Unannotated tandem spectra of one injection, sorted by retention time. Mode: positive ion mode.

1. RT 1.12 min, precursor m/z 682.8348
| m/z | rel. int. |
|---|---|
| 193.0191 | 8 |
| 210.1160 | 100 |
| 210.9892 | 16 |
| 228.1128 | 62 |
| 428.2429 | 8 |
| 455.1546 | 30 |
| 562.2101 | 19 |
| 567.9594 | 14 |
| 569.2947 | 32 |
| 607.0536 | 9 |
| 618.8793 | 10 |
| 619.7731 | 8 |
| 620.9895 | 8 |
| 622.8344 | 11 |
| 626.1155 | 8 |
| 634.9940 | 10 |
| 635.3939 | 11 |
| 642.9118 | 14 |
| 654.4035 | 39 |
| 658.3997 | 9 |
| 659.4014 | 9 |
| 664.1852 | 12 |

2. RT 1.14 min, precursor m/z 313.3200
| m/z | rel. int. |
|---|---|
| 111.0529 | 28 |
| 131.0532 | 23 |
| 165.0845 | 35 |
| 172.0966 | 27 |
| 197.0531 | 28 |
| 213.0392 | 32 |
| 223.2094 | 25 |
| 225.1152 | 25 |
| 232.1163 | 34 |
| 243.1238 | 35 |
| 249.1469 | 37 |
| 255.2095 | 24 |
| 256.8687 | 31 |
| 257.2403 | 100 |
| 267.1168 | 92 |
| 271.2101 | 51 |
| 279.3348 | 25 |
| 283.8344 | 23 |
| 285.1864 | 28 |
| 293.3055 | 32 |
| 295.0793 | 65 |
| 296.2012 | 52 |

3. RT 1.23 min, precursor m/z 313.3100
| m/z | rel. int. |
|---|---|
| 109.0856 | 41 |
| 110.1154 | 32 |
| 123.1178 | 67 |
| 151.1778 | 58 |
| 159.1469 | 43 |
| 171.0256 | 40 |
| 171.1469 | 28 |
| 198.0532 | 32 |
| 211.0699 | 28 |
| 215.0342 | 25 |
| 225.1756 | 59 |
| 227.8343 | 65 |
| 239.0858 | 34 |
| 252.0842 | 42 |
| 253.9907 | 41 |
| 257.1890 | 100 |
| 258.2585 | 36 |
| 267.2205 | 86 |
| 277.0957 | 89 |
| 295.2140 | 73 |
| 296.1595 | 69 |
| 310.8031 | 50 |

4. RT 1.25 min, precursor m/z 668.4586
| m/z | rel. int. |
|---|---|
| 196.0822 | 17 |
| 210.1274 | 100 |
| 214.2244 | 16 |
| 228.1362 | 36 |
| 334.0842 | 10 |
| 356.7136 | 12 |
| 371.2412 | 13 |
| 428.2727 | 16 |
| 451.7407 | 17 |
| 455.3308 | 13 |
| 458.1126 | 12 |
| 539.6780 | 11 |
| 544.7720 | 18 |
| 548.8032 | 10 |
| 555.2219 | 89 |
| 601.7412 | 13 |
| 604.5966 | 21 |
| 606.1044 | 16 |
| 640.2333 | 30 |
| 645.9939 | 10 |
| 649.0823 | 10 |
| 659.7405 | 10 |

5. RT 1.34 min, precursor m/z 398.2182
| m/z | rel. int. |
|---|---|
| 132.9906 | 47 |
| 147.0700 | 82 |
| 197.1125 | 51 |
| 211.9811 | 68 |
| 227.0219 | 50 |
| 239.9972 | 57 |
| 272.2043 | 67 |
| 273.1466 | 54 |
| 310.1411 | 56 |
| 336.1472 | 64 |
| 337.2394 | 49 |
| 345.0531 | 73 |
| 350.8810 | 55 |
| 363.4134 | 47 |
| 364.9613 | 53 |
| 376.1284 | 41 |
| 378.2019 | 52 |
| 380.4229 | 98 |
| 380.9256 | 73 |
| 381.3256 | 70 |
| 389.2560 | 67 |
| 394.3990 | 100 |

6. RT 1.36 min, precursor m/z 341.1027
| m/z | rel. int. |
|---|---|
| 109.0236 | 44 |
| 111.0878 | 36 |
| 137.0841 | 54 |
| 144.9905 | 41 |
| 151.0845 | 75 |
| 247.1848 | 59 |
| 265.0844 | 95 |
| 267.1180 | 28 |
| 278.9625 | 67 |
| 281.1996 | 56 |
| 285.2552 | 65 |
| 293.2093 | 37 |
| 294.8655 | 66 |
| 296.2877 | 55 |
| 305.9593 | 36 |
| 313.8351 | 40 |
| 314.2897 | 83 |
| 322.1641 | 100 |
| 324.0219 | 28 |
| 325.2094 | 29 |
| 329.6597 | 33 |
| 339.3037 | 44 |

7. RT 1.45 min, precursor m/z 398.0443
| m/z | rel. int. |
|---|---|
| 145.1318 | 42 |
| 147.1287 | 65 |
| 175.1365 | 75 |
| 197.0033 | 36 |
| 244.1176 | 47 |
| 253.1900 | 100 |
| 264.9594 | 36 |
| 271.0840 | 43 |
| 286.8594 | 38 |
| 306.9907 | 65 |
| 328.3221 | 44 |
| 334.0242 | 30 |
| 337.0547 | 49 |
| 350.0373 | 46 |
| 354.1750 | 32 |
| 363.2628 | 44 |
| 364.2995 | 75 |
| 374.2141 | 49 |
| 377.3656 | 40 |
| 378.2410 | 34 |
| 379.2232 | 88 |
| 382.0891 | 34 |

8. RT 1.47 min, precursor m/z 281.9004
| m/z | rel. int. |
|---|---|
| 107.1260 | 6 |
| 109.1005 | 11 |
| 137.1625 | 5 |
| 143.1156 | 6 |
| 149.1231 | 6 |
| 152.9337 | 4 |
| 163.1788 | 7 |
| 166.1773 | 7 |
| 180.0330 | 100 |
| 180.9942 | 8 |
| 182.0561 | 7 |
| 191.0800 | 5 |
| 237.9606 | 8 |
| 245.0763 | 6 |
| 247.2136 | 30 |
| 253.1806 | 5 |
| 258.0268 | 13 |
| 262.1729 | 5 |
| 263.1297 | 8 |
| 263.2742 | 4 |
| 264.8714 | 6 |
| 265.2216 | 24 |

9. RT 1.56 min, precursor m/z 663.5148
| m/z | rel. int. |
|---|---|
| 334.1274 | 8 |
| 363.9615 | 6 |
| 486.1470 | 8 |
| 493.0218 | 8 |
| 495.2386 | 37 |
| 496.2891 | 18 |
| 545.7408 | 7 |
| 549.2439 | 9 |
| 551.2856 | 70 |
| 552.2769 | 34 |
| 585.1469 | 6 |
| 590.4151 | 7 |
| 598.8954 | 10 |
| 600.9935 | 5 |
| 607.3147 | 100 |
| 608.2476 | 43 |
| 608.6343 | 5 |
| 615.7572 | 5 |
| 618.4167 | 5 |
| 624.8970 | 5 |
| 633.1157 | 6 |
| 645.8690 | 6 |

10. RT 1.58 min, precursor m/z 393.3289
| m/z | rel. int. |
|---|---|
| 184.9594 | 11 |
| 199.0649 | 13 |
| 201.0031 | 9 |
| 211.0360 | 11 |
| 226.1155 | 9 |
| 229.0844 | 13 |
| 230.0532 | 9 |
| 251.2058 | 58 |
| 265.9639 | 19 |
| 268.1058 | 100 |
| 269.1110 | 35 |
| 279.1363 | 12 |
| 280.0535 | 9 |
| 305.2094 | 10 |
| 324.1469 | 9 |
| 330.9280 | 9 |
| 334.0843 | 11 |
| 335.0655 | 16 |
| 376.1804 | 44 |
| 376.3489 | 8 |
| 377.2330 | 15 |
| 388.1246 | 15 |

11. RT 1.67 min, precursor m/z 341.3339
| m/z | rel. int. |
|---|---|
| 106.9600 | 22 |
| 109.1284 | 63 |
| 111.1252 | 31 |
| 112.0856 | 28 |
| 148.9906 | 32 |
| 149.9281 | 30 |
| 177.1938 | 45 |
| 181.0986 | 100 |
| 206.1782 | 40 |
| 263.8658 | 35 |
| 278.0842 | 30 |
| 279.0530 | 25 |
| 282.2113 | 28 |
| 284.0530 | 43 |
| 285.1780 | 46 |
| 295.0903 | 34 |
| 304.2253 | 47 |
| 312.1662 | 35 |
| 314.2094 | 24 |
| 319.7719 | 46 |
| 323.1779 | 21 |
| 328.8042 | 31 |

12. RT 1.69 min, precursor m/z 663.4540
| m/z | rel. int. |
|---|---|
| 477.1103 | 4 |
| 495.2125 | 29 |
| 496.3102 | 7 |
| 497.2406 | 9 |
| 515.0250 | 6 |
| 528.8344 | 4 |
| 532.9904 | 4 |
| 551.2650 | 100 |
| 552.3209 | 39 |
| 584.1697 | 7 |
| 592.8678 | 7 |
| 600.2338 | 6 |
| 600.6852 | 5 |
| 600.9707 | 5 |
| 607.2697 | 75 |
| 607.9945 | 6 |
| 608.2671 | 22 |
| 609.3347 | 4 |
| 617.6608 | 7 |
| 635.3033 | 4 |
| 648.1622 | 4 |
| 648.9907 | 4 |

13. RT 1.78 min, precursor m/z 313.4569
| m/z | rel. int. |
|---|---|
| 109.0975 | 43 |
| 121.1154 | 39 |
| 123.0793 | 64 |
| 137.1699 | 46 |
| 137.9595 | 21 |
| 145.0919 | 33 |
| 157.0842 | 23 |
| 165.0933 | 32 |
| 199.1464 | 21 |
| 213.0842 | 22 |
| 219.9909 | 33 |
| 227.0531 | 84 |
| 230.9281 | 22 |
| 240.9596 | 39 |
| 251.2721 | 33 |
| 253.0860 | 35 |
| 255.8972 | 54 |
| 257.1411 | 54 |
| 267.0867 | 100 |
| 269.8991 | 21 |
| 279.7231 | 22 |
| 293.9279 | 21 |

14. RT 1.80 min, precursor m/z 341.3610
| m/z | rel. int. |
|---|---|
| 153.0487 | 77 |
| 163.9283 | 23 |
| 172.0843 | 22 |
| 177.1153 | 23 |
| 226.8655 | 25 |
| 229.2091 | 22 |
| 248.3032 | 25 |
| 255.1792 | 40 |
| 265.1470 | 32 |
| 269.8671 | 38 |
| 282.2651 | 58 |
| 285.1279 | 63 |
| 293.9595 | 28 |
| 295.2093 | 45 |
| 300.8654 | 27 |
| 304.1049 | 100 |
| 305.1775 | 37 |
| 313.8358 | 37 |
| 314.2141 | 21 |
| 322.0965 | 43 |
| 322.8660 | 36 |
| 329.2101 | 19 |

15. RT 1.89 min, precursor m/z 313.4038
| m/z | rel. int. |
|---|---|
| 109.1439 | 100 |
| 111.9906 | 40 |
| 118.0844 | 22 |
| 121.0840 | 24 |
| 136.9280 | 24 |
| 172.1574 | 42 |
| 226.1071 | 25 |
| 231.0532 | 22 |
| 239.1457 | 68 |
| 254.1468 | 26 |
| 256.0864 | 30 |
| 257.2878 | 26 |
| 257.9971 | 33 |
| 268.1474 | 50 |
| 270.0534 | 19 |
| 277.1932 | 41 |
| 284.9753 | 29 |
| 287.3000 | 58 |
| 293.8665 | 64 |
| 295.1472 | 27 |
| 297.0576 | 38 |
| 299.7719 | 19 |

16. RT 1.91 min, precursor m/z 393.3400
| m/z | rel. int. |
|---|---|
| 125.1307 | 20 |
| 181.0219 | 19 |
| 211.0952 | 18 |
| 249.0455 | 35 |
| 251.1655 | 53 |
| 259.9279 | 19 |
| 267.1324 | 23 |
| 268.1081 | 100 |
| 269.0438 | 26 |
| 269.2000 | 18 |
| 291.8731 | 18 |
| 323.2194 | 21 |
| 335.2670 | 19 |
| 364.0882 | 26 |
| 374.7719 | 36 |
| 375.1550 | 37 |
| 375.9450 | 47 |
| 376.2580 | 71 |
| 376.9786 | 25 |
| 377.3511 | 45 |
| 378.0549 | 19 |
| 385.6929 | 26 |

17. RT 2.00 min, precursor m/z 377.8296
| m/z | rel. int. |
|---|---|
| 119.1468 | 14 |
| 129.0093 | 24 |
| 129.9590 | 16 |
| 142.0572 | 20 |
| 145.1666 | 17 |
| 157.1064 | 47 |
| 159.0628 | 65 |
| 171.0479 | 70 |
| 185.0993 | 17 |
| 195.0704 | 18 |
| 197.1114 | 30 |
| 203.9599 | 21 |
| 209.0123 | 19 |
| 215.0529 | 21 |
| 249.1475 | 17 |
| 251.1131 | 100 |
| 252.0589 | 24 |
| 253.1646 | 64 |
| 279.1715 | 14 |
| 307.1219 | 15 |
| 357.8971 | 15 |
| 360.1274 | 19 |

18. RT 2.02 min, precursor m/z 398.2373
| m/z | rel. int. |
|---|---|
| 145.0243 | 22 |
| 166.1781 | 24 |
| 219.9598 | 21 |
| 251.1318 | 45 |
| 253.0739 | 52 |
| 263.0846 | 26 |
| 271.1346 | 47 |
| 284.1481 | 22 |
| 298.9915 | 35 |
| 310.0625 | 26 |
| 311.0861 | 23 |
| 328.0858 | 22 |
| 336.1714 | 20 |
| 342.1153 | 22 |
| 363.1998 | 100 |
| 368.2093 | 25 |
| 376.1782 | 25 |
| 377.8036 | 24 |
| 378.8989 | 32 |
| 379.2173 | 55 |
| 381.2875 | 31 |
| 387.3967 | 21 |

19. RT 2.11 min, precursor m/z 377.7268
| m/z | rel. int. |
|---|---|
| 142.0198 | 18 |
| 155.0240 | 19 |
| 157.0584 | 56 |
| 159.0941 | 38 |
| 171.1201 | 73 |
| 185.0522 | 21 |
| 195.0246 | 15 |
| 197.1050 | 26 |
| 198.1156 | 13 |
| 205.2406 | 13 |
| 211.0579 | 17 |
| 237.1305 | 44 |
| 242.8658 | 13 |
| 250.0694 | 13 |
| 251.1516 | 100 |
| 252.1939 | 33 |
| 253.2355 | 32 |
| 293.1009 | 32 |
| 297.2405 | 19 |
| 318.8967 | 16 |
| 361.3631 | 17 |
| 366.8005 | 14 |

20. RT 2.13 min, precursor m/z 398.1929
| m/z | rel. int. |
|---|---|
| 132.0524 | 26 |
| 142.0399 | 21 |
| 177.1076 | 43 |
| 187.1528 | 22 |
| 212.1225 | 48 |
| 227.1154 | 27 |
| 253.1450 | 48 |
| 254.1361 | 44 |
| 271.1876 | 100 |
| 274.9907 | 24 |
| 300.1168 | 25 |
| 310.1187 | 40 |
| 312.1069 | 48 |
| 337.8652 | 21 |
| 350.8621 | 34 |
| 351.1089 | 32 |
| 363.2115 | 35 |
| 378.2725 | 42 |
| 379.2184 | 20 |
| 379.8612 | 21 |
| 392.2415 | 21 |
| 396.4723 | 20 |

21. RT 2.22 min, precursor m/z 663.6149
| m/z | rel. int. |
|---|---|
| 320.2658 | 8 |
| 386.1430 | 5 |
| 483.3973 | 4 |
| 492.1781 | 7 |
| 494.4003 | 4 |
| 495.2347 | 48 |
| 496.3022 | 18 |
| 511.9845 | 9 |
| 551.2641 | 100 |
| 551.7194 | 7 |
| 552.2049 | 20 |
| 553.1783 | 5 |
| 606.1469 | 6 |
| 606.8668 | 8 |
| 607.2854 | 61 |
| 608.3699 | 24 |
| 609.4038 | 7 |
| 616.0844 | 10 |
| 617.8981 | 5 |
| 618.2174 | 6 |
| 635.1818 | 4 |
| 643.8352 | 10 |

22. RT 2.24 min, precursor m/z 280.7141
| m/z | rel. int. |
|---|---|
| 123.1405 | 8 |
| 136.0231 | 4 |
| 137.0272 | 5 |
| 148.0398 | 6 |
| 153.0020 | 15 |
| 161.0219 | 4 |
| 180.0156 | 100 |
| 181.0146 | 14 |
| 181.9915 | 14 |
| 184.0479 | 4 |
| 199.1156 | 7 |
| 223.0130 | 13 |
| 224.1035 | 4 |
| 225.1156 | 4 |
| 243.2094 | 4 |
| 245.1819 | 19 |
| 249.1466 | 6 |
| 258.0394 | 12 |
| 261.0025 | 5 |
| 262.0846 | 9 |
| 263.1085 | 17 |
| 263.3086 | 8 |

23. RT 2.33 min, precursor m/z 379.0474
| m/z | rel. int. |
|---|---|
| 125.0250 | 27 |
| 157.0855 | 100 |
| 159.0680 | 100 |
| 160.0840 | 24 |
| 171.1027 | 76 |
| 172.1785 | 25 |
| 183.2126 | 25 |
| 196.9398 | 63 |
| 211.0038 | 36 |
| 213.0990 | 42 |
| 251.1082 | 75 |
| 252.1187 | 71 |
| 253.1325 | 88 |
| 254.1647 | 29 |
| 287.2094 | 25 |
| 292.0786 | 40 |
| 293.2607 | 48 |
| 295.2540 | 33 |
| 309.2477 | 47 |
| 322.2730 | 26 |
| 323.2526 | 47 |
| 361.0630 | 31 |

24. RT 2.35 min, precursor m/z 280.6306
| m/z | rel. int. |
|---|---|
| 109.1462 | 6 |
| 132.9903 | 4 |
| 150.0474 | 4 |
| 153.0706 | 18 |
| 169.0881 | 5 |
| 179.9945 | 100 |
| 180.8340 | 4 |
| 181.0791 | 8 |
| 182.0361 | 7 |
| 183.1161 | 7 |
| 203.2015 | 4 |
| 207.0921 | 11 |
| 208.9906 | 6 |
| 211.1785 | 5 |
| 223.1794 | 4 |
| 231.1155 | 5 |
| 243.1148 | 6 |
| 245.1303 | 4 |
| 252.1355 | 6 |
| 252.8032 | 4 |
| 258.0204 | 5 |
| 263.1200 | 6 |

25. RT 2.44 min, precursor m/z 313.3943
| m/z | rel. int. |
|---|---|
| 123.0452 | 53 |
| 125.0838 | 36 |
| 135.1465 | 50 |
| 137.1284 | 100 |
| 145.0534 | 38 |
| 164.9588 | 30 |
| 167.1470 | 36 |
| 179.1470 | 34 |
| 184.9914 | 79 |
| 193.1153 | 38 |
| 199.0844 | 54 |
| 215.0300 | 46 |
| 227.1469 | 40 |
| 229.2407 | 84 |
| 239.1037 | 85 |
| 239.9282 | 40 |
| 281.0229 | 48 |
| 282.1473 | 39 |
| 286.0220 | 35 |
| 293.3339 | 30 |
| 295.0218 | 42 |
| 296.0256 | 74 |

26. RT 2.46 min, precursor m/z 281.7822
| m/z | rel. int. |
|---|---|
| 123.1091 | 18 |
| 124.9906 | 10 |
| 135.1429 | 15 |
| 139.1413 | 11 |
| 149.1483 | 23 |
| 155.1466 | 11 |
| 157.0843 | 14 |
| 168.0212 | 10 |
| 174.1026 | 11 |
| 176.9699 | 15 |
| 180.0014 | 100 |
| 181.0055 | 45 |
| 182.0619 | 24 |
| 198.0392 | 17 |
| 209.1155 | 16 |
| 226.0605 | 12 |
| 230.0790 | 11 |
| 247.1863 | 88 |
| 249.1153 | 14 |
| 258.0860 | 21 |
| 263.1257 | 44 |
| 265.1257 | 27 |

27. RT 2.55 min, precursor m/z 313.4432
| m/z | rel. int. |
|---|---|
| 149.1151 | 19 |
| 180.0522 | 25 |
| 185.9911 | 32 |
| 189.1221 | 20 |
| 197.1772 | 24 |
| 211.1962 | 67 |
| 215.0527 | 26 |
| 225.0217 | 32 |
| 228.2618 | 27 |
| 229.1466 | 60 |
| 238.9341 | 22 |
| 243.1778 | 23 |
| 251.8978 | 20 |
| 255.1158 | 34 |
| 257.0739 | 100 |
| 257.2330 | 99 |
| 267.1667 | 56 |
| 268.0880 | 34 |
| 276.1157 | 61 |
| 294.1588 | 22 |
| 295.9982 | 35 |
| 303.1161 | 45 |

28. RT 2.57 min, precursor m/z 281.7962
| m/z | rel. int. |
|---|---|
| 111.0528 | 6 |
| 119.9706 | 5 |
| 128.1062 | 5 |
| 149.1181 | 7 |
| 153.0259 | 9 |
| 156.1466 | 6 |
| 169.1154 | 5 |
| 177.1818 | 15 |
| 180.0225 | 100 |
| 181.0235 | 6 |
| 182.0822 | 4 |
| 185.0955 | 5 |
| 187.0531 | 5 |
| 191.2178 | 7 |
| 229.9906 | 9 |
| 232.9634 | 6 |
| 245.0497 | 7 |
| 246.1151 | 5 |
| 247.2270 | 33 |
| 258.0344 | 7 |
| 263.2476 | 4 |
| 265.1358 | 24 |

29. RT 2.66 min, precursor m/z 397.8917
| m/z | rel. int. |
|---|---|
| 178.0216 | 24 |
| 185.1156 | 30 |
| 199.1367 | 24 |
| 200.0530 | 37 |
| 204.9468 | 23 |
| 239.9057 | 41 |
| 253.1198 | 33 |
| 271.0054 | 31 |
| 280.3374 | 28 |
| 312.1419 | 28 |
| 325.3035 | 34 |
| 333.0546 | 48 |
| 335.2543 | 26 |
| 337.1636 | 44 |
| 345.0845 | 24 |
| 350.1235 | 61 |
| 351.0778 | 31 |
| 357.1157 | 24 |
| 363.2383 | 36 |
| 364.2683 | 36 |
| 379.9583 | 28 |
| 381.0977 | 100 |

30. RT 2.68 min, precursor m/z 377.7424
| m/z | rel. int. |
|---|---|
| 131.0740 | 15 |
| 142.0437 | 21 |
| 142.9905 | 13 |
| 145.0742 | 13 |
| 157.1032 | 37 |
| 159.1014 | 37 |
| 170.9288 | 28 |
| 171.1443 | 16 |
| 197.1223 | 11 |
| 210.1470 | 12 |
| 211.0127 | 14 |
| 223.0843 | 16 |
| 251.1238 | 100 |
| 252.1758 | 21 |
| 252.9599 | 18 |
| 253.1614 | 18 |
| 272.1781 | 15 |
| 285.2724 | 11 |
| 295.1673 | 16 |
| 323.1799 | 14 |
| 362.2873 | 31 |
| 367.6509 | 10 |

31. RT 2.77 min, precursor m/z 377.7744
| m/z | rel. int. |
|---|---|
| 128.9906 | 12 |
| 157.0539 | 21 |
| 159.1107 | 48 |
| 171.0979 | 53 |
| 175.0220 | 12 |
| 185.1092 | 21 |
| 197.1647 | 21 |
| 198.0413 | 12 |
| 214.1155 | 13 |
| 223.1983 | 12 |
| 225.0219 | 13 |
| 245.2305 | 19 |
| 246.9593 | 13 |
| 251.1209 | 100 |
| 293.1735 | 33 |
| 304.7417 | 13 |
| 309.1299 | 13 |
| 332.1028 | 26 |
| 332.9281 | 19 |
| 354.7094 | 14 |
| 361.1836 | 39 |
| 363.0217 | 13 |

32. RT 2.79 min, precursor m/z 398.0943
| m/z | rel. int. |
|---|---|
| 145.1141 | 36 |
| 200.1884 | 31 |
| 232.0846 | 35 |
| 251.1972 | 41 |
| 252.2092 | 47 |
| 253.1417 | 84 |
| 271.1674 | 68 |
| 287.3343 | 33 |
| 309.8973 | 41 |
| 310.1895 | 56 |
| 311.2717 | 37 |
| 314.1469 | 52 |
| 337.1435 | 81 |
| 338.0299 | 37 |
| 338.2120 | 32 |
| 350.9636 | 45 |
| 355.1157 | 35 |
| 363.2212 | 100 |
| 378.3215 | 90 |
| 379.1495 | 31 |
| 380.9449 | 40 |
| 381.2875 | 57 |

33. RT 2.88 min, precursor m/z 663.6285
| m/z | rel. int. |
|---|---|
| 230.9596 | 4 |
| 336.0491 | 10 |
| 449.2093 | 6 |
| 495.2575 | 31 |
| 496.2377 | 24 |
| 497.2327 | 11 |
| 549.2793 | 6 |
| 550.8984 | 4 |
| 551.2388 | 100 |
| 552.2741 | 20 |
| 559.8344 | 5 |
| 600.1470 | 8 |
| 607.3356 | 59 |
| 607.7037 | 5 |
| 608.3371 | 35 |
| 617.6506 | 5 |
| 618.0545 | 6 |
| 619.0789 | 5 |
| 633.8138 | 8 |
| 635.6000 | 4 |
| 636.7411 | 6 |
| 647.2093 | 5 |

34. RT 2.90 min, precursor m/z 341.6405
| m/z | rel. int. |
|---|---|
| 123.1433 | 83 |
| 125.1470 | 53 |
| 199.0532 | 46 |
| 229.2717 | 38 |
| 230.9909 | 48 |
| 242.1466 | 31 |
| 243.1782 | 43 |
| 251.0219 | 66 |
| 252.9278 | 74 |
| 261.0530 | 96 |
| 270.2327 | 100 |
| 275.1779 | 32 |
| 276.8967 | 58 |
| 282.3116 | 29 |
| 285.1530 | 33 |
| 294.9904 | 46 |
| 306.1162 | 82 |
| 313.0527 | 29 |
| 320.1536 | 36 |
| 321.8631 | 66 |
| 323.2166 | 69 |
| 326.2088 | 34 |

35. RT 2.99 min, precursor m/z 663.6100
| m/z | rel. int. |
|---|---|
| 304.8968 | 7 |
| 334.1163 | 14 |
| 335.0826 | 12 |
| 366.9280 | 8 |
| 418.9906 | 8 |
| 495.1394 | 23 |
| 495.8986 | 7 |
| 496.2335 | 20 |
| 496.4864 | 6 |
| 533.9280 | 8 |
| 549.2703 | 6 |
| 551.1864 | 58 |
| 551.3016 | 10 |
| 551.6176 | 11 |
| 552.3617 | 23 |
| 553.2250 | 13 |
| 607.3329 | 100 |
| 608.2954 | 13 |
| 613.8356 | 11 |
| 626.1185 | 6 |
| 644.9905 | 9 |
| 655.4905 | 7 |

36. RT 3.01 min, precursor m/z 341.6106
| m/z | rel. int. |
|---|---|
| 109.0833 | 30 |
| 133.0531 | 65 |
| 186.0527 | 32 |
| 188.9281 | 42 |
| 225.1784 | 28 |
| 228.0089 | 62 |
| 262.1768 | 43 |
| 285.2876 | 96 |
| 295.2372 | 37 |
| 295.9591 | 57 |
| 297.0529 | 43 |
| 304.0936 | 26 |
| 305.1156 | 75 |
| 305.9908 | 39 |
| 307.1157 | 84 |
| 313.2389 | 45 |
| 318.3712 | 60 |
| 322.0833 | 98 |
| 323.0811 | 51 |
| 323.2217 | 32 |
| 324.1110 | 37 |
| 324.8658 | 100 |

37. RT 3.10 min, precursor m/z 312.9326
| m/z | rel. int. |
|---|---|
| 145.1102 | 49 |
| 172.1821 | 46 |
| 176.9467 | 100 |
| 187.8971 | 68 |
| 188.1082 | 26 |
| 209.0845 | 26 |
| 211.1782 | 29 |
| 213.9905 | 40 |
| 225.1121 | 55 |
| 226.0844 | 44 |
| 227.1156 | 27 |
| 267.1035 | 58 |
| 268.0385 | 39 |
| 275.0530 | 28 |
| 277.2727 | 41 |
| 278.0918 | 31 |
| 283.0226 | 43 |
| 293.1625 | 79 |
| 294.2081 | 48 |
| 295.1508 | 32 |
| 296.0398 | 54 |
| 297.2242 | 56 |

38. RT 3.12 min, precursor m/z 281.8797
| m/z | rel. int. |
|---|---|
| 121.1532 | 5 |
| 135.1759 | 5 |
| 148.0075 | 5 |
| 149.0617 | 5 |
| 152.9616 | 7 |
| 162.1780 | 5 |
| 164.0036 | 8 |
| 167.1298 | 5 |
| 177.9467 | 6 |
| 180.0214 | 100 |
| 181.0213 | 7 |
| 182.0541 | 20 |
| 191.1566 | 8 |
| 192.1466 | 5 |
| 221.1753 | 7 |
| 245.2205 | 5 |
| 247.1340 | 47 |
| 248.0692 | 10 |
| 258.0990 | 23 |
| 261.1141 | 6 |
| 263.2310 | 10 |
| 265.2729 | 33 |

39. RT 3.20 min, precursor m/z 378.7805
| m/z | rel. int. |
|---|---|
| 127.9290 | 31 |
| 135.9434 | 29 |
| 159.1241 | 100 |
| 171.0472 | 39 |
| 177.0922 | 28 |
| 197.0904 | 45 |
| 199.0218 | 33 |
| 248.0535 | 28 |
| 251.1968 | 60 |
| 252.1170 | 51 |
| 253.0553 | 59 |
| 267.9612 | 95 |
| 292.3643 | 30 |
| 293.2434 | 45 |
| 295.2323 | 38 |
| 309.2447 | 40 |
| 315.3355 | 44 |
| 317.0902 | 34 |
| 334.0572 | 46 |
| 343.3031 | 27 |
| 361.1026 | 66 |
| 362.2553 | 36 |

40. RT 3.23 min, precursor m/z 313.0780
| m/z | rel. int. |
|---|---|
| 109.0702 | 73 |
| 123.0835 | 40 |
| 137.8656 | 39 |
| 138.9836 | 100 |
| 144.9906 | 97 |
| 165.1782 | 51 |
| 173.2073 | 29 |
| 181.0846 | 44 |
| 188.9677 | 91 |
| 195.0634 | 63 |
| 211.2096 | 33 |
| 235.9591 | 51 |
| 237.1360 | 56 |
| 243.2072 | 33 |
| 256.9906 | 45 |
| 257.2016 | 35 |
| 267.0973 | 52 |
| 271.8969 | 43 |
| 283.9910 | 56 |
| 284.9592 | 35 |
| 292.9414 | 32 |
| 295.1553 | 62 |

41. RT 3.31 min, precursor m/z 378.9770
| m/z | rel. int. |
|---|---|
| 157.0286 | 40 |
| 159.1385 | 100 |
| 171.0356 | 67 |
| 195.0702 | 42 |
| 197.1231 | 80 |
| 223.1782 | 29 |
| 225.1463 | 45 |
| 227.1111 | 30 |
| 247.0234 | 31 |
| 252.1175 | 91 |
| 253.1261 | 99 |
| 259.2098 | 30 |
| 266.8962 | 36 |
| 281.1197 | 37 |
| 297.2561 | 31 |
| 308.2222 | 29 |
| 309.2312 | 61 |
| 317.0546 | 35 |
| 323.1451 | 29 |
| 331.0847 | 38 |
| 359.0838 | 67 |
| 368.7790 | 36 |

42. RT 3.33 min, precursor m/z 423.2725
| m/z | rel. int. |
|---|---|
| 215.1158 | 31 |
| 256.9283 | 45 |
| 260.0539 | 60 |
| 280.0964 | 30 |
| 283.0219 | 36 |
| 297.1467 | 61 |
| 310.0554 | 38 |
| 326.0842 | 45 |
| 335.2094 | 100 |
| 336.2722 | 49 |
| 337.1755 | 56 |
| 358.1384 | 30 |
| 360.0533 | 59 |
| 364.7138 | 41 |
| 376.2607 | 30 |
| 380.0731 | 42 |
| 387.1821 | 33 |
| 404.4945 | 48 |
| 405.1785 | 33 |
| 406.1181 | 42 |
| 406.7489 | 45 |
| 407.2574 | 67 |

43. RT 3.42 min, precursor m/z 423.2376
| m/z | rel. int. |
|---|---|
| 141.9596 | 56 |
| 175.9911 | 48 |
| 189.1805 | 27 |
| 239.0800 | 34 |
| 245.1468 | 34 |
| 251.9907 | 68 |
| 295.0842 | 49 |
| 321.1158 | 27 |
| 329.9799 | 33 |
| 332.1671 | 62 |
| 333.2117 | 54 |
| 338.0568 | 34 |
| 361.0219 | 51 |
| 364.0561 | 27 |
| 375.9369 | 32 |
| 379.0846 | 32 |
| 386.0217 | 50 |
| 386.8356 | 36 |
| 394.0835 | 27 |
| 395.9906 | 32 |
| 404.9470 | 100 |
| 418.1156 | 31 |

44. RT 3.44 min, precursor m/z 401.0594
| m/z | rel. int. |
|---|---|
| 133.0623 | 48 |
| 145.1362 | 75 |
| 163.0772 | 31 |
| 166.8969 | 33 |
| 177.0746 | 30 |
| 195.0149 | 42 |
| 215.0506 | 34 |
| 295.1178 | 46 |
| 296.1732 | 38 |
| 308.1133 | 32 |
| 312.7093 | 27 |
| 313.1318 | 32 |
| 314.0221 | 27 |
| 331.0437 | 37 |
| 369.2011 | 33 |
| 371.1294 | 29 |
| 375.1498 | 28 |
| 381.0844 | 29 |
| 382.0758 | 33 |
| 383.1005 | 100 |
| 384.1709 | 37 |
| 399.3470 | 29 |

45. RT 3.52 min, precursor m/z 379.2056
| m/z | rel. int. |
|---|---|
| 126.1155 | 17 |
| 133.0995 | 26 |
| 143.1235 | 21 |
| 145.1430 | 27 |
| 157.0862 | 20 |
| 159.0837 | 100 |
| 171.0917 | 49 |
| 183.1782 | 18 |
| 197.1128 | 45 |
| 198.9280 | 30 |
| 211.0530 | 25 |
| 239.1455 | 51 |
| 252.2020 | 37 |
| 253.1120 | 56 |
| 265.0735 | 20 |
| 267.1785 | 31 |
| 295.1468 | 19 |
| 303.0222 | 23 |
| 345.2072 | 41 |
| 361.1252 | 35 |
| 362.1400 | 36 |
| 369.1781 | 35 |

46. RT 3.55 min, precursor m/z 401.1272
| m/z | rel. int. |
|---|---|
| 132.9489 | 52 |
| 133.1409 | 56 |
| 145.0197 | 87 |
| 147.0261 | 36 |
| 177.0389 | 30 |
| 225.1475 | 27 |
| 227.0530 | 25 |
| 238.8837 | 32 |
| 251.0247 | 59 |
| 260.9908 | 23 |
| 270.0219 | 28 |
| 307.1468 | 22 |
| 313.0571 | 100 |
| 313.1675 | 27 |
| 324.0277 | 22 |
| 324.9664 | 68 |
| 354.7718 | 32 |
| 355.9397 | 49 |
| 357.1855 | 68 |
| 358.0990 | 24 |
| 383.2559 | 57 |
| 399.3195 | 68 |

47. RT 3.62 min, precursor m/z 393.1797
| m/z | rel. int. |
|---|---|
| 216.0611 | 36 |
| 217.0793 | 5 |
| 300.0813 | 100 |
| 301.0583 | 16 |
| 333.0607 | 7 |
| 343.0823 | 7 |
| 361.0754 | 24 |
| 362.0804 | 4 |
| 375.0748 | 35 |
| 376.1032 | 5 |

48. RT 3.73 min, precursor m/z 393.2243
| m/z | rel. int. |
|---|---|
| 144.9907 | 7 |
| 166.0982 | 6 |
| 173.1682 | 6 |
| 205.0201 | 9 |
| 216.0036 | 45 |
| 216.9853 | 6 |
| 227.0326 | 6 |
| 251.1599 | 13 |
| 267.0936 | 6 |
| 268.0881 | 25 |
| 269.1748 | 12 |
| 291.2921 | 7 |
| 300.0469 | 100 |
| 301.0658 | 20 |
| 333.0618 | 8 |
| 361.0130 | 25 |
| 361.1950 | 8 |
| 362.0351 | 7 |
| 373.2406 | 9 |
| 375.0531 | 41 |
| 376.1190 | 19 |
| 377.1458 | 7 |

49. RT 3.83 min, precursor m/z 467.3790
| m/z | rel. int. |
|---|---|
| 243.0667 | 24 |
| 257.1780 | 24 |
| 287.2718 | 22 |
| 326.8969 | 35 |
| 334.0984 | 59 |
| 335.0320 | 38 |
| 368.0530 | 27 |
| 372.8656 | 21 |
| 377.8999 | 26 |
| 379.2343 | 73 |
| 403.0531 | 35 |
| 405.1256 | 34 |
| 408.3034 | 43 |
| 408.9202 | 23 |
| 418.0533 | 19 |
| 421.3723 | 28 |
| 423.1820 | 100 |
| 429.1156 | 21 |
| 448.0940 | 76 |
| 449.2477 | 45 |
| 450.7111 | 21 |
| 451.0566 | 23 |

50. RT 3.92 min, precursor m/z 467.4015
| m/z | rel. int. |
|---|---|
| 154.0328 | 12 |
| 173.0827 | 16 |
| 305.0322 | 23 |
| 317.1018 | 19 |
| 335.0771 | 15 |
| 361.1162 | 12 |
| 368.3029 | 18 |
| 369.9906 | 12 |
| 379.1358 | 16 |
| 399.9905 | 14 |
| 404.2408 | 14 |
| 415.0000 | 12 |
| 423.2020 | 100 |
| 423.8108 | 17 |
| 433.0506 | 37 |
| 439.2055 | 13 |
| 445.7046 | 21 |
| 448.0915 | 23 |
| 449.0923 | 44 |
| 449.3394 | 18 |
| 450.2043 | 26 |
| 451.0793 | 21 |

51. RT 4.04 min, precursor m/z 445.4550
| m/z | rel. int. |
|---|---|
| 133.0489 | 100 |
| 134.1023 | 26 |
| 144.9619 | 24 |
| 177.1070 | 47 |
| 188.9335 | 17 |
| 215.0306 | 33 |
| 221.0417 | 32 |
| 239.0550 | 65 |
| 251.0452 | 37 |
| 295.0800 | 87 |
| 304.0790 | 20 |
| 330.0842 | 20 |
| 339.0473 | 26 |
| 347.3345 | 19 |
| 357.1469 | 99 |
| 385.8346 | 21 |
| 392.9591 | 21 |
| 400.0187 | 24 |
| 401.2420 | 100 |
| 427.0167 | 62 |
| 429.2589 | 90 |
| 430.5257 | 21 |

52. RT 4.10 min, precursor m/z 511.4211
| m/z | rel. int. |
|---|---|
| 243.0219 | 13 |
| 261.0534 | 13 |
| 317.2257 | 23 |
| 319.9282 | 12 |
| 332.9278 | 10 |
| 361.2131 | 25 |
| 377.1785 | 10 |
| 379.1318 | 18 |
| 405.1165 | 13 |
| 412.1466 | 21 |
| 421.9283 | 12 |
| 423.1799 | 13 |
| 449.1295 | 24 |
| 464.9282 | 10 |
| 465.9517 | 29 |
| 467.2235 | 100 |
| 469.9608 | 17 |
| 475.0533 | 12 |
| 493.2070 | 12 |
| 493.3750 | 16 |
| 494.1714 | 14 |
| 495.1148 | 13 |

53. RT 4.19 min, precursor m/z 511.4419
| m/z | rel. int. |
|---|---|
| 284.9973 | 45 |
| 305.0782 | 52 |
| 325.9905 | 40 |
| 328.1445 | 73 |
| 330.9593 | 45 |
| 361.1983 | 36 |
| 376.8968 | 31 |
| 381.8659 | 35 |
| 384.9592 | 30 |
| 400.1779 | 41 |
| 410.2010 | 62 |
| 412.7783 | 36 |
| 447.2956 | 49 |
| 467.1072 | 100 |
| 467.3365 | 49 |
| 469.0560 | 57 |
| 477.3344 | 32 |
| 478.0377 | 33 |
| 492.0791 | 50 |
| 493.0484 | 44 |
| 494.0587 | 62 |
| 494.8298 | 45 |

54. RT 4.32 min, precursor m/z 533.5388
| m/z | rel. int. |
|---|---|
| 172.0536 | 14 |
| 177.0732 | 100 |
| 178.0265 | 15 |
| 189.0585 | 26 |
| 215.1017 | 54 |
| 221.0641 | 29 |
| 239.0854 | 54 |
| 251.2074 | 27 |
| 259.0482 | 25 |
| 283.2177 | 41 |
| 295.1075 | 32 |
| 339.1627 | 54 |
| 357.1938 | 19 |
| 427.1518 | 17 |
| 441.0982 | 23 |
| 445.2043 | 72 |
| 446.1678 | 16 |
| 476.8785 | 14 |
| 487.9867 | 16 |
| 489.2681 | 71 |
| 497.0679 | 16 |
| 515.2451 | 27 |

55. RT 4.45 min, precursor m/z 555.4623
| m/z | rel. int. |
|---|---|
| 277.9905 | 39 |
| 303.9031 | 28 |
| 310.0218 | 31 |
| 383.3033 | 32 |
| 385.9906 | 29 |
| 405.1515 | 29 |
| 408.0848 | 31 |
| 417.0530 | 32 |
| 459.0845 | 29 |
| 464.1284 | 38 |
| 469.0184 | 33 |
| 480.0536 | 30 |
| 491.1344 | 63 |
| 511.2328 | 88 |
| 512.2255 | 45 |
| 520.0956 | 31 |
| 521.2191 | 52 |
| 536.0773 | 100 |
| 536.9427 | 61 |
| 537.1838 | 30 |
| 538.8533 | 48 |
| 546.5531 | 44 |

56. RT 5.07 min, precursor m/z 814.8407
| m/z | rel. int. |
|---|---|
| 385.0844 | 9 |
| 387.2575 | 8 |
| 401.1585 | 9 |
| 403.1479 | 13 |
| 405.1853 | 37 |
| 415.1403 | 7 |
| 417.1561 | 8 |
| 419.2320 | 48 |
| 420.1714 | 11 |
| 421.1670 | 8 |
| 433.2153 | 24 |
| 451.1151 | 6 |
| 453.1291 | 18 |
| 720.1589 | 7 |
| 738.1905 | 9 |
| 750.1451 | 6 |
| 777.1918 | 8 |
| 778.1854 | 8 |
| 794.2323 | 9 |
| 796.1874 | 14 |
| 797.3793 | 100 |
| 798.3055 | 20 |

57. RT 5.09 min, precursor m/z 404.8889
| m/z | rel. int. |
|---|---|
| 245.1561 | 5 |
| 247.1110 | 10 |
| 263.1062 | 15 |
| 265.1454 | 4 |
| 385.1997 | 10 |
| 387.1526 | 100 |
| 388.1667 | 26 |

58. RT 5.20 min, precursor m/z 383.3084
| m/z | rel. int. |
|---|---|
| 189.1217 | 4 |
| 249.1688 | 3 |
| 293.1942 | 3 |
| 311.2162 | 11 |
| 312.1561 | 5 |
| 327.1745 | 4 |
| 329.1856 | 50 |
| 330.1918 | 12 |
| 345.1992 | 13 |
| 346.2131 | 5 |
| 347.1757 | 100 |
| 348.1330 | 26 |
| 363.2013 | 25 |
| 364.2191 | 11 |
| 365.2006 | 50 |
| 366.2200 | 8 |

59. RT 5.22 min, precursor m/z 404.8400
| m/z | rel. int. |
|---|---|
| 245.1419 | 6 |
| 247.1459 | 14 |
| 263.1117 | 46 |
| 264.1140 | 10 |
| 265.1188 | 4 |
| 385.1349 | 18 |
| 386.1174 | 7 |
| 387.1807 | 100 |
| 388.1801 | 27 |

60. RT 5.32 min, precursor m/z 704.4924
| m/z | rel. int. |
|---|---|
| 513.0732 | 13 |
| 514.1012 | 5 |
| 529.0663 | 98 |
| 530.0330 | 29 |
| 531.0320 | 100 |
| 532.0657 | 28 |
| 686.1976 | 3 |

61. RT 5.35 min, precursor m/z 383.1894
| m/z | rel. int. |
|---|---|
| 185.0737 | 3 |
| 191.1336 | 4 |
| 221.0713 | 4 |
| 223.1884 | 4 |
| 225.0750 | 3 |
| 281.0919 | 4 |
| 309.1565 | 5 |
| 311.1241 | 3 |
| 327.1891 | 10 |
| 328.1586 | 3 |
| 329.1703 | 17 |
| 345.1522 | 20 |
| 346.2576 | 7 |
| 347.1931 | 31 |
| 363.1517 | 100 |
| 363.8246 | 3 |
| 364.1371 | 30 |
| 364.6781 | 3 |
| 365.1284 | 47 |
| 366.0684 | 5 |

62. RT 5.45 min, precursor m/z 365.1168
| m/z | rel. int. |
|---|---|
| 147.0730 | 7 |
| 177.1568 | 4 |
| 187.1533 | 9 |
| 189.1239 | 14 |
| 201.1122 | 4 |
| 205.1028 | 4 |
| 211.0488 | 8 |
| 221.0792 | 8 |
| 225.1079 | 5 |
| 243.0858 | 4 |
| 249.0827 | 4 |
| 259.1612 | 4 |
| 265.1544 | 4 |
| 293.1657 | 11 |
| 311.2059 | 33 |
| 312.1798 | 7 |
| 327.1902 | 7 |
| 329.1774 | 100 |
| 330.1713 | 21 |
| 345.1672 | 12 |
| 347.1648 | 99 |
| 348.1599 | 18 |

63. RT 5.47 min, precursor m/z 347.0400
| m/z | rel. int. |
|---|---|
| 119.1474 | 5 |
| 145.0792 | 5 |
| 147.1142 | 10 |
| 161.0612 | 4 |
| 177.1195 | 5 |
| 187.0909 | 14 |
| 189.1555 | 9 |
| 201.0895 | 4 |
| 203.1338 | 7 |
| 205.0666 | 4 |
| 221.0496 | 11 |
| 247.1062 | 4 |
| 249.1315 | 7 |
| 263.1166 | 5 |
| 287.1435 | 6 |
| 293.1359 | 15 |
| 309.2101 | 7 |
| 311.1189 | 41 |
| 327.1581 | 33 |
| 328.1489 | 6 |
| 329.1708 | 100 |
| 330.1105 | 5 |

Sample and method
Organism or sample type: Fungi
Instrument: amaZon X
Preparation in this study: Crude extracts of fungal strains in pure culture analysed by UPLC-ESI-MS/MS on an amaZon X ion trap.
Material: crude extract of pure fungal culture
Method: UPLC-ESI-MS/MS, amaZon X
Setting: root endosphere isolate
Project: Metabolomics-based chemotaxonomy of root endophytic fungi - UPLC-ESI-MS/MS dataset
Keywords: Endophytes, Fungi
